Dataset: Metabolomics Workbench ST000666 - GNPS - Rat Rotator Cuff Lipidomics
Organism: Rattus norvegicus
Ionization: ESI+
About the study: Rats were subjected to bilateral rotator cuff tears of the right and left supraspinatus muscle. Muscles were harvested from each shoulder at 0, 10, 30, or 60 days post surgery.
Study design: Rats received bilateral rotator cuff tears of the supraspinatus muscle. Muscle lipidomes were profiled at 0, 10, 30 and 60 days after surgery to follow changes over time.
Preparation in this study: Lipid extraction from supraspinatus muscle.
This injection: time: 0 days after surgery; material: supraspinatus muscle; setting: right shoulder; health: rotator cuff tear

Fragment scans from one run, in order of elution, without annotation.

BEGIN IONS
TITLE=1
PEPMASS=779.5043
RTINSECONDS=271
303.3054 21
321.3152 31
338.3425 100
638.4875 4
675.6792 9
779.5052 11
END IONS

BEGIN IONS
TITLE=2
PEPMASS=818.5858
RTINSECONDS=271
184.0729 12
321.3147 2
338.3419 8
635.4642 8
638.4916 3
718.4967 2
759.4564 11
779.5065 8
800.5844 4
818.5876 100
END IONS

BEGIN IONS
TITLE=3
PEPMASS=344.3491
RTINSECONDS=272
304.3078 17
322.3196 23
339.3461 100
344.3502 71
END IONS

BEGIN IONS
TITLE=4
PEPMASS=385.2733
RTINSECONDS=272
304.3087 8
322.3162 15
339.3459 59
344.3505 100
385.2759 17
END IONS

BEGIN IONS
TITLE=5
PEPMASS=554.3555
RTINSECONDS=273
217.0176 91
344.3518 7
360.3258 31
376.2885 19
392.2829 9
394.3009 66
435.3484 10
436.3083 100
518.3192 28
554.3599 16
END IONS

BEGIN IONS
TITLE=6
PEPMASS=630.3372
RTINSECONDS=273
217.0180 74
232.9812 23
293.0046 24
360.3256 23
394.3007 26
436.3107 54
518.3155 19
554.3492 15
570.3192 100
630.3414 49
END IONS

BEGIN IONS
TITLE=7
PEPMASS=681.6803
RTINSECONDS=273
217.0175 27
250.9932 21
269.0049 26
311.0171 27
344.3494 46
394.3027 22
436.3084 40
518.3193 11
570.3137 100
630.3410 46
END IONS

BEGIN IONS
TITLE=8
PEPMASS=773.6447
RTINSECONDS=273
184.0732 57
185.0741 3
269.0041 3
344.3495 16
376.2903 7
394.2987 6
436.3110 100
570.3151 22
630.3403 15
773.6454 57
END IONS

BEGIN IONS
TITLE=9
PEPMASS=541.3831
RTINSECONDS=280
149.0234 41
243.2098 8
275.1631 19
293.1802 16
314.9801 9
324.3280 12
369.3528 51
369.3751 21
419.3167 53
541.3863 100
END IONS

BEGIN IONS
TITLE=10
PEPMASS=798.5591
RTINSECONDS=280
184.0728 27
541.3851 8
657.5048 1
780.5568 46
798.5647 100
END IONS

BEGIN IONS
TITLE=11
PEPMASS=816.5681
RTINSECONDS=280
184.0729 24
780.5565 42
798.5640 89
816.5761 100
END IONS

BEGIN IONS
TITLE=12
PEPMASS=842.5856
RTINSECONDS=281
184.0725 18
665.5153 11
683.5212 3
748.4891 4
788.5283 3
806.5649 20
816.5854 2
822.5657 13
824.5611 69
842.5916 100
END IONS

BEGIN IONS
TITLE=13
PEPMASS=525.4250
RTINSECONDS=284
59.0628 23
184.0725 4
185.0767 1
195.0364 1
331.2169 3
464.9645 1
464.9916 3
465.3251 3
507.3635 1
525.4272 100
END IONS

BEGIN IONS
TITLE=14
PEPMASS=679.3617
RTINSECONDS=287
59.0635 8
371.0565 8
445.0215 9
453.1262 5
509.1851 15
565.2497 12
603.0293 7
621.0417 13
621.3133 50
679.3644 100
END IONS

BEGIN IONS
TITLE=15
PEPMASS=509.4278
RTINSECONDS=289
59.0635 23
165.0896 7
272.9763 8
290.9857 6
412.3311 6
427.2912 6
427.3582 100
448.9944 76
450.9805 8
509.4347 90
END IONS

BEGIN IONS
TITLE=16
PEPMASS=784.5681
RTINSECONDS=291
184.0724 17
427.3600 4
445.0216 4
445.3680 3
487.0305 1
487.3773 8
643.4720 6
741.4448 2
766.5407 4
784.5735 100
END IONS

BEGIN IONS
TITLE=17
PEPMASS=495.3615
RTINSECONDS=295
151.0741 18
153.0545 9
177.0903 5
191.1069 8
275.1970 3
415.2033 6
415.2139 4
415.3589 100
419.3473 19
495.3677 10
END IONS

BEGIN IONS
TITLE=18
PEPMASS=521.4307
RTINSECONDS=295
59.0652 16
153.0533 11
165.0941 5
177.0912 5
327.1894 5
415.1942 8
415.3569 100
419.3526 44
495.3704 34
521.4321 16
END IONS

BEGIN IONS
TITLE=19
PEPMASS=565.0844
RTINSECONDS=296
195.0348 26
310.9960 5
329.0070 13
371.0537 100
415.3579 3
565.0828 7
END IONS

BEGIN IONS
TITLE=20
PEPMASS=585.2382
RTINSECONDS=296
195.0352 26
268.9490 3
310.9968 6
329.0076 12
371.0530 100
565.0817 7
585.2395 17
END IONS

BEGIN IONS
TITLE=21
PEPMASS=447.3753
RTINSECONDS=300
164.1063 4
195.0357 12
253.0903 6
429.3922 100
END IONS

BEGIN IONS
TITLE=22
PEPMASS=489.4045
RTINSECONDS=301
59.0632 19
177.0910 16
403.3572 24
427.3594 22
429.3900 37
431.3582 16
445.3690 100
447.4107 11
463.3787 95
489.4053 77
END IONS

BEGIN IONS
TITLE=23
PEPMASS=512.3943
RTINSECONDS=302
375.3255 50
391.3555 34
407.3511 82
417.3377 27
435.3463 100
449.3607 27
463.3799 23
489.4036 56
495.3666 39
512.3994 78
END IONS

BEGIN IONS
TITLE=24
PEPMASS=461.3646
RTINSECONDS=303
153.0555 4
290.2925 5
308.3037 7
339.2932 9
418.3763 7
419.3535 4
428.3859 100
446.3705 59
446.3978 23
461.3619 4
END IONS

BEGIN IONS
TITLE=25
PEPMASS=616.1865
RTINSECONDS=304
287.0215 4
419.3514 6
428.3912 19
431.3134 4
446.3705 10
446.3943 8
485.3589 100
498.1479 4
517.3511 46
557.1624 16
END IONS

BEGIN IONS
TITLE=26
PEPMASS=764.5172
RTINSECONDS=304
184.0734 5
401.2690 8
446.3737 6
485.3589 29
517.3561 10
557.1639 20
616.1783 100
623.5079 12
746.5048 6
764.5215 69
END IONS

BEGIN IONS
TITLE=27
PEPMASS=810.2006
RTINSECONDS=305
184.0736 10
616.1777 49
764.5223 5
784.5883 4
802.5377 100
810.2056 50
END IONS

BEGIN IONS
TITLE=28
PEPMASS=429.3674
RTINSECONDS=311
163.1127 6
165.0903 34
191.1079 9
195.0354 66
205.1218 4
235.0705 6
310.9987 5
329.0074 22
371.0535 100
429.3732 84
END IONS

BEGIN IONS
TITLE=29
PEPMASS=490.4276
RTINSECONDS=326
59.0624 63
165.0891 19
187.0357 10
217.0191 8
259.0651 20
429.3734 100
432.3504 9
435.3834 13
453.3336 64
453.3937 59
END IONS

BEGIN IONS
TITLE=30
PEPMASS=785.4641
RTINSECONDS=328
184.0722 25
185.0761 3
384.2593 4
575.5030 70
599.5035 4
600.5132 11
775.5675 100
785.4706 52
END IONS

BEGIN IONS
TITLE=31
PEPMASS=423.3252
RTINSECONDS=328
81.0690 15
149.1328 14
165.0905 100
179.1080 12
201.1128 11
203.1053 16
205.1246 23
273.1855 15
287.1979 11
423.3264 65
END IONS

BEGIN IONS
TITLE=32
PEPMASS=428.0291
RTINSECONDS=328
149.1321 9
165.0904 100
205.1220 14
219.1361 13
243.1471 9
271.1678 17
273.1848 10
322.1766 10
423.3217 59
423.3430 35
END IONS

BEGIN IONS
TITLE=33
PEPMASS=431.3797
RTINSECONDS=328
165.0893 11
166.0932 8
167.0684 4
167.0947 3
177.0907 2
195.0346 14
207.1267 2
237.0821 24
423.3255 3
431.3788 100
END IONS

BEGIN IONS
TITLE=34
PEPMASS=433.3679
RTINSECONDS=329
165.0906 5
166.0954 5
167.0951 4
195.0346 12
237.0825 15
403.3380 4
431.3800 100
433.3678 14
END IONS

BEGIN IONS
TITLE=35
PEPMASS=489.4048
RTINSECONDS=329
59.0621 7
431.3784 12
433.3656 4
469.3646 100
489.4041 12
END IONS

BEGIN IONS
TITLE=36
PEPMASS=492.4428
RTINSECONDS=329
431.3803 15
433.3792 4
469.3661 100
489.2910 3
489.4059 15
END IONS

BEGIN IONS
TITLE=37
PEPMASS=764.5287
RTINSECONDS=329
184.0728 34
385.2754 3
469.3658 27
489.4038 7
575.5017 24
623.4994 10
704.5226 100
764.5209 57
END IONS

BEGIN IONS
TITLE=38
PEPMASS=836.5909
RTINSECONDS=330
184.0727 57
651.5332 8
778.5366 11
804.5559 100
END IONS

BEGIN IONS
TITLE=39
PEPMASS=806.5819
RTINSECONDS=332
184.0736 47
185.0767 9
186.0778 3
597.4898 3
619.4695 19
645.4906 11
743.4608 19
778.5383 5
786.5098 13
802.5396 100
END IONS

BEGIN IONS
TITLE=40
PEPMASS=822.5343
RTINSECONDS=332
184.0736 17
185.0768 4
637.5218 16
802.5435 12
806.5659 100
END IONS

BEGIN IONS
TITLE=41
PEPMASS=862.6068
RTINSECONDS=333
184.0736 19
643.4697 6
767.4637 7
804.5566 100
806.5657 5
808.5849 3
822.5378 3
826.5372 42
854.5730 38
862.6110 20
END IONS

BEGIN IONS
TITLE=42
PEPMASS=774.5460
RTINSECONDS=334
184.0733 11
327.2902 6
383.2576 5
392.2972 2
589.5172 7
601.5204 35
602.5228 6
613.5193 59
633.4901 30
774.5518 100
END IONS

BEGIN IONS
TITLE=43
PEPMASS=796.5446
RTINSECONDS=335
184.0725 14
385.2762 12
526.2947 12
601.5217 14
602.5247 6
613.5202 16
633.4891 33
738.5095 6
774.5506 73
796.5465 100
END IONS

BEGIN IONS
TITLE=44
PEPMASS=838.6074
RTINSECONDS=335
184.0731 14
780.5555 100
796.5475 14
838.6071 23
END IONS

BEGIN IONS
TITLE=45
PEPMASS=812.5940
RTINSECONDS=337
184.0730 21
593.4564 7
618.1818 4
627.5348 6
671.5034 4
717.4478 8
730.5402 6
754.5395 100
776.5247 48
END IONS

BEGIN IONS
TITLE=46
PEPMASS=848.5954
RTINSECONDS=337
184.0732 13
618.1846 4
627.5351 5
663.5382 4
754.5371 100
776.5253 5
789.5094 3
812.2060 4
812.5637 57
848.5849 96
END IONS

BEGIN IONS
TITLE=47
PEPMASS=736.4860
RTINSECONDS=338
184.0723 43
383.3339 19
595.4715 9
719.5709 100
736.4872 8
END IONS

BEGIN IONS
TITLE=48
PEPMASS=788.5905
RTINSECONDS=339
184.0730 17
597.4872 3
621.4871 28
647.5038 22
730.5389 100
762.5086 27
788.5859 23
END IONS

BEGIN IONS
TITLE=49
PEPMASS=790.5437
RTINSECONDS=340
184.0731 14
621.4865 5
647.5054 28
649.5150 12
730.5386 100
732.5446 16
762.5110 5
788.5252 20
788.5906 20
790.5394 57
END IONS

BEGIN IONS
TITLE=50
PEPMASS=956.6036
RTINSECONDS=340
184.0731 10
306.0859 5
651.5354 11
790.5391 3
792.5538 100
956.6148 42
END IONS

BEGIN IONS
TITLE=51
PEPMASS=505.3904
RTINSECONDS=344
167.0696 9
177.0910 18
205.1210 7
219.1364 8
419.3688 17
429.3741 100
445.3700 7
479.3874 10
489.3957 42
505.3922 35
END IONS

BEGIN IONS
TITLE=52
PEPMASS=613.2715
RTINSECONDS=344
167.0716 20
373.3095 8
419.3523 25
429.3715 100
445.3652 15
479.2993 13
489.3954 59
505.3906 40
505.4140 13
613.2645 52
END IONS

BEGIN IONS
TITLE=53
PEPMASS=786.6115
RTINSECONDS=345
184.0728 41
186.0767 4
601.5167 4
645.4888 3
756.5545 62
784.5754 100
END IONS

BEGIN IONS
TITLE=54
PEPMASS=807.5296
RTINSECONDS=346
184.0735 100
185.0759 15
573.4877 3
595.4683 17
719.4572 20
730.5393 46
778.5386 95
805.0236 6
END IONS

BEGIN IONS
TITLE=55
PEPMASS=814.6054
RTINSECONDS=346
184.0735 26
673.5093 10
756.5557 100
778.5387 3
807.5738 72
814.6061 12
END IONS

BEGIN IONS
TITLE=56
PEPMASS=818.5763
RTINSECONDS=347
184.0740 24
673.5110 11
756.5565 100
807.5746 28
814.5394 21
814.6077 11
818.5723 32
END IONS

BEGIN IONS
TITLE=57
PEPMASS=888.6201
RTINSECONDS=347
184.0738 10
628.5381 4
651.5366 29
830.5704 100
888.6250 19
END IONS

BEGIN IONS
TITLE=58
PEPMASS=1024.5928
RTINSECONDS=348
184.0733 11
651.5352 9
756.5568 40
830.5707 100
928.5398 7
950.5814 9
1024.6031 25
END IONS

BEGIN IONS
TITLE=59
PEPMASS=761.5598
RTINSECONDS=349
184.0734 53
703.5757 100
718.5370 59
END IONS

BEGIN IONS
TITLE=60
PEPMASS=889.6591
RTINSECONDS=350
184.0735 15
341.3061 4
342.3101 4
603.5323 15
627.5346 14
628.5380 22
629.5414 66
830.5689 7
831.5742 100
880.5862 51
END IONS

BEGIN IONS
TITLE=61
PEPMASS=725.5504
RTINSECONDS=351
341.3057 22
542.4913 6
627.5346 100
666.4804 10
725.5551 38
END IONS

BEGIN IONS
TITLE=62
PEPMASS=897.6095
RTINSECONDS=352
341.3049 13
627.5358 100
703.5763 7
887.5646 15
END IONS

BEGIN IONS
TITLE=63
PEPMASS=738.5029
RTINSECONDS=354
184.0739 4
597.4882 20
603.5316 8
647.5044 100
738.5078 19
END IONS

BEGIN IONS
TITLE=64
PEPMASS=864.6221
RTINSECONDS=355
184.0750 17
806.5716 100
856.5876 28
864.6234 14
END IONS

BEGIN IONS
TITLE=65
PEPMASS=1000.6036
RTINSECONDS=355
184.0750 11
806.5714 100
864.6270 4
1000.5991 13
END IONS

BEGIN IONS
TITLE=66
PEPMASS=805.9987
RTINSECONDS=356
184.0739 27
185.0768 5
186.0781 3
600.5048 4
622.4860 18
746.4793 17
785.5799 100
END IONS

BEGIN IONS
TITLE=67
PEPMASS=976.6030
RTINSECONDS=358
184.0742 20
782.5698 100
832.5867 28
976.5988 28
END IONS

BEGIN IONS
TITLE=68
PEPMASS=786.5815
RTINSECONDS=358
184.0739 45
185.0762 5
186.0784 5
645.4846 7
729.5924 91
743.4557 3
786.5850 100
END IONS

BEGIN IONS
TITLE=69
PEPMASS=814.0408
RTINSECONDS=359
341.3050 11
627.5347 100
628.5370 12
729.5910 9
786.5091 10
786.5809 25
END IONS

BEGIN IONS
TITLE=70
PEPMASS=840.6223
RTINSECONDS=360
184.0740 14
653.5522 5
655.5573 5
782.5691 100
840.6201 21
END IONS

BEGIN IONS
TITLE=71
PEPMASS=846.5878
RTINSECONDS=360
184.0739 25
647.5049 8
655.5588 5
782.5706 100
788.5270 10
END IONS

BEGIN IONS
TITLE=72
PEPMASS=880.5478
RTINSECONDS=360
184.0736 67
502.3297 5
600.3016 4
647.5042 38
652.5401 9
655.5619 4
782.5688 100
788.5247 42
820.5164 6
846.5808 63
END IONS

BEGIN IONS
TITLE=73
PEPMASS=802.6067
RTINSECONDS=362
184.0738 34
647.5032 11
744.5560 100
794.5728 52
802.6039 16
END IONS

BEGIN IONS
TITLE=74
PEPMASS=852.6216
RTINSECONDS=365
184.0731 16
385.2753 6
386.2766 7
387.2834 4
653.5490 15
667.5588 9
770.5704 97
794.5716 18
822.5927 100
852.6213 7
END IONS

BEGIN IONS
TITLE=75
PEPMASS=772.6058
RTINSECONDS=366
184.0740 40
185.0776 12
186.0789 7
603.5370 10
629.5516 29
734.5674 6
735.5648 100
END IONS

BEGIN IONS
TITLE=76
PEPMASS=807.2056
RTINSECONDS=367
86.0992 6
125.0016 6
184.0745 100
185.0761 4
496.3412 3
804.0220 7
END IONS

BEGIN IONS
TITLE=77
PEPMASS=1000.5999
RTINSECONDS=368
184.0741 12
385.2748 3
806.5709 100
814.5693 4
820.5839 32
1000.6008 21
END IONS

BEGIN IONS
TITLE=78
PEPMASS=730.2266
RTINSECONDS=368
184.0741 100
588.5080 5
717.5905 81
END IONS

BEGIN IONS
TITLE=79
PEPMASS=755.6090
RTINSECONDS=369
184.0730 35
717.5927 33
729.5864 100
730.5950 5
755.5986 4
END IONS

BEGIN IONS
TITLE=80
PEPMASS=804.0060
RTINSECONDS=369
184.0737 21
572.4767 5
717.5895 27
729.5919 100
730.5511 3
730.5969 7
755.5376 22
755.6008 10
782.5633 6
783.5707 3
END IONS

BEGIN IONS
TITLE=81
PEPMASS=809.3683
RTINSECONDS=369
184.0741 100
185.0769 22
186.0783 8
807.0214 3
807.5735 80
END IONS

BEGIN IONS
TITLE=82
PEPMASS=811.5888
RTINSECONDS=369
184.0736 23
185.0769 6
186.0773 4
807.5721 6
808.5730 25
809.5817 100
811.5886 20
END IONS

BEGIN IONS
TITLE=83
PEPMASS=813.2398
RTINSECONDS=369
184.0737 10
186.0793 3
807.5814 5
808.5730 20
809.5807 100
811.5909 38
END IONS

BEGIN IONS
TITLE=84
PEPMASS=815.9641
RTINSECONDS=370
184.0729 8
630.5601 11
807.6085 3
808.5746 18
809.5788 100
811.5891 33
END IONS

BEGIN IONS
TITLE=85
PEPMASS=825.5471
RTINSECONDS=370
184.0734 7
630.5520 20
674.5201 5
807.5752 8
808.5781 18
809.5844 100
810.5947 6
811.5930 43
815.5374 4
815.5776 26
END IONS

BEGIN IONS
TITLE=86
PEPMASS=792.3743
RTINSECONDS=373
184.0723 19
623.5057 16
624.5064 13
625.5099 84
766.5432 100
782.5714 12
783.5748 23
784.5771 12
END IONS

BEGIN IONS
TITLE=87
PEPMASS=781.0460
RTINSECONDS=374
146.9803 13
184.0737 100
185.0775 8
575.5029 13
597.4872 49
638.5107 4
721.4775 68
758.5670 40
759.5740 65
760.5749 34
END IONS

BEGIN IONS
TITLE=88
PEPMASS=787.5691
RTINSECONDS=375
184.0733 24
185.0764 10
186.0769 7
784.5769 6
785.5805 100
END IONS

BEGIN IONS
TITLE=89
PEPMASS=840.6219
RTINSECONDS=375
184.0725 16
782.5696 100
785.5750 16
787.5833 13
840.6198 17
END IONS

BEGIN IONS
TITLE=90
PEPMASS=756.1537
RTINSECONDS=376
184.0730 51
450.2902 5
549.4868 51
690.4764 9
690.5446 100
END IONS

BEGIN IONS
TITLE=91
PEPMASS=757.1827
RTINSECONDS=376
184.0712 55
549.4474 7
549.4905 52
575.4941 4
575.5177 10
690.5421 100
END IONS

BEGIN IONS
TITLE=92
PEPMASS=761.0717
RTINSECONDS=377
184.0733 100
185.0761 28
186.0775 11
758.1663 5
END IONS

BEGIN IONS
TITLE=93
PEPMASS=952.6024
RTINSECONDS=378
184.0730 16
385.2729 25
388.2600 10
624.5062 10
631.5110 8
758.5685 100
765.5345 5
772.5276 67
952.5967 24
END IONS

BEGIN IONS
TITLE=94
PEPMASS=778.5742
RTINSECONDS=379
184.0735 20
623.5045 100
637.5223 8
764.5258 23
778.5688 91
END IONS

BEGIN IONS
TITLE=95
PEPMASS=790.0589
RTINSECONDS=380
184.0738 14
623.5045 38
637.5164 4
649.5195 100
764.5191 8
778.4733 3
778.5686 71
END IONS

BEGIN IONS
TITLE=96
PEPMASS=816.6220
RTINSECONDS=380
184.0739 64
758.5707 100
808.5846 30
END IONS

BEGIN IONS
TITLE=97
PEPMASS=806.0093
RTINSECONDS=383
184.0746 100
522.3582 4
747.5721 4
784.5845 39
END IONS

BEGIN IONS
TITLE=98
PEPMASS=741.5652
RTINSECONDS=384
313.2735 7
314.2771 6
575.5031 4
599.5029 12
600.5053 100
724.5277 6
END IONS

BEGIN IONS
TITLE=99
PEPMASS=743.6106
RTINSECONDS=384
184.0724 4
313.2731 11
314.2762 10
599.5018 8
600.5059 100
601.5117 5
602.5153 27
741.5229 25
END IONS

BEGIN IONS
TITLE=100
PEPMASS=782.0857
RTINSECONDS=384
184.0721 41
313.2730 7
314.2789 7
599.5040 8
600.5060 100
601.5110 16
602.5140 89
741.5295 24
743.5340 70
743.6105 12
END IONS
